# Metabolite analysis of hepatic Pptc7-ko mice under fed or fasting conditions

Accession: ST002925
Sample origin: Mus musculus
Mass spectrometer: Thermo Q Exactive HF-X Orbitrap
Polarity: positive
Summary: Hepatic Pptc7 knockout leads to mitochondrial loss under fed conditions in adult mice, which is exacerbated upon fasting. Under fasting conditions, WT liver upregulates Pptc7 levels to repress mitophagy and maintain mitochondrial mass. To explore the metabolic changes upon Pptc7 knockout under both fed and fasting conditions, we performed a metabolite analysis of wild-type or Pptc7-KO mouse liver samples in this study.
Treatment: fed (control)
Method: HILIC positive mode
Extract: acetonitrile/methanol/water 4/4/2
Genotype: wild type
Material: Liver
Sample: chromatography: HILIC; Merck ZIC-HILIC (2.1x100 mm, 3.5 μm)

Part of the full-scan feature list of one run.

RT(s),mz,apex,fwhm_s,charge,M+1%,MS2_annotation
1379,148.9931,4.2e6,57,1,2,
1381,85.0765,4.2e7,3,-,-,
1381,110.0714,5.3e6,6,-,-,
1382,98.0716,1.2e8,10,1,0,
1382,83.0608,3.2e7,8,1,4,
1382,113.0710,2.3e7,7,1,5,
1382,99.0555,2.1e7,8,1,5,
1382,140.0816,1.0e7,35,1,6,C6H10N3O+
1382,99.0749,5.9e6,8,-,-,
1383,125.0708,6.8e6,6,1,7,C6H9N2O+
1383,202.1083,6.0e6,22,1,10,C10H12N5+
1384,95.0607,5.4e6,12,1,6,
1384,125.0820,4.2e6,11,-,-,
1385,81.0452,7.6e7,17,-,-,
1385,96.0685,5.0e6,13,-,-,
1385,122.0713,4.3e6,15,-,-,C6H8N3+
1385,176.1053,2.2e7,15,1,10,
1389,107.0606,1.6e7,22,1,7,
1389,167.0924,1.6e7,14,1,7,C7H11N4O+
1389,124.0506,4.5e6,8,1,6,
1393,166.1084,8.4e6,18,1,8,C7H12N5+
1396,124.0870,5.8e8,8,-,-,C6H10N3+
1397,163.0975,1.7e7,24,1,8,C8H11N4+
1397,149.0945,6.4e6,18,1,9,
1397,124.0869,7.0e8,2,-,-,
1397,125.0840,7.8e6,13,1,8,
1399,67.0296,6.9e6,15,-,-,
1399,68.0500,5.3e6,27,1,6,
1400,120.0557,5.3e6,77,-,-,C6H6N3+
1400,179.0924,1.3e7,28,1,10,C8H11N4O+
1401,99.0556,6.0e6,4,-,-,
1403,99.0556,5.5e6,8,-,-,
1403,83.0608,5.8e6,3,-,-,
1403,98.0478,5.6e6,36,-,-,
1405,125.0840,5.9e6,5,-,-,
1407,83.0608,3.9e6,5,-,-,
1408,67.0296,5.6e6,7,-,-,
1412,99.0556,5.2e6,11,-,-,
1414,125.0840,4.4e6,3,-,-,
1415,67.0296,4.9e6,6,-,-,
